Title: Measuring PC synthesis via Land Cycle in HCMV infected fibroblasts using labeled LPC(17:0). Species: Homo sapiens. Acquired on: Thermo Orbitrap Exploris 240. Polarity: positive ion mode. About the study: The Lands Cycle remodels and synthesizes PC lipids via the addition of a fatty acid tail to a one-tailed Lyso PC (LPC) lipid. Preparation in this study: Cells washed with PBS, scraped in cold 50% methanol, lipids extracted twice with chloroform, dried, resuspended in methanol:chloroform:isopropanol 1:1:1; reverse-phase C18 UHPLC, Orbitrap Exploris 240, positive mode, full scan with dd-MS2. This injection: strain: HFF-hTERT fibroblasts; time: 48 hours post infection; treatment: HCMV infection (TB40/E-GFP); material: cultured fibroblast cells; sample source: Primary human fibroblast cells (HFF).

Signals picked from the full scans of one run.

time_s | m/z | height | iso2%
341 | 578.418 | 9.9e4 | -
341 | 1125.688 | 9.5e4 | -
341 | 458.420 | 7.3e4 | -
342 | 724.512 | 1.7e5 | -
342 | 402.321 | 1.5e5 | -
342 | 342.337 | 1.2e5 | -
342 | 519.488 | 8.8e4 | -
342 | 692.485 | 6.5e4 | -
343 | 286.301 | 1.6e5 | -
344 | 285.010 | 5.4e4 | -
345 | 423.323 | 3.3e5 | -
345 | 441.355 | 2.3e5 | -
345 | 394.347 | 1.5e5 | -
345 | 419.373 | 9.9e4 | -
345 | 883.718 | 8.8e4 | -
345 | 411.308 | 5.6e4 | -
345 | 491.457 | 3.3e5 | -
345 | 796.024 | 6.1e4 | -
345 | 1226.806 | 5.7e4 | -
346 | 240.269 | 4.0e5 | -
346 | 336.326 | 2.3e5 | -
346 | 494.360 | 9.9e4 | -
346 | 1151.704 | 6.6e4 | -
346 | 684.561 | 5.7e4 | -
346 | 1173.685 | 5.6e4 | -
347 | 480.441 | 6.2e4 | -
348 | 471.214 | 1.2e5 | -
348 | 719.629 | 7.3e4 | -
348 | 325.310 | 7.1e4 | -
348 | 732.553 | 6.4e4 | -
349 | 417.274 | 1.8e5 | 23
349 | 505.473 | 7.3e4 | -
349 | 660.489 | 7.0e4 | -
349 | 383.315 | 5.6e4 | -
350 | 427.251 | 6.7e4 | -
350 | 486.451 | 5.7e4 | -
351 | 1372.795 | 9.3e4 | -
351 | 324.326 | 7.8e4 | -
351 | 560.488 | 7.1e4 | -
351 | 540.535 | 6.6e4 | -
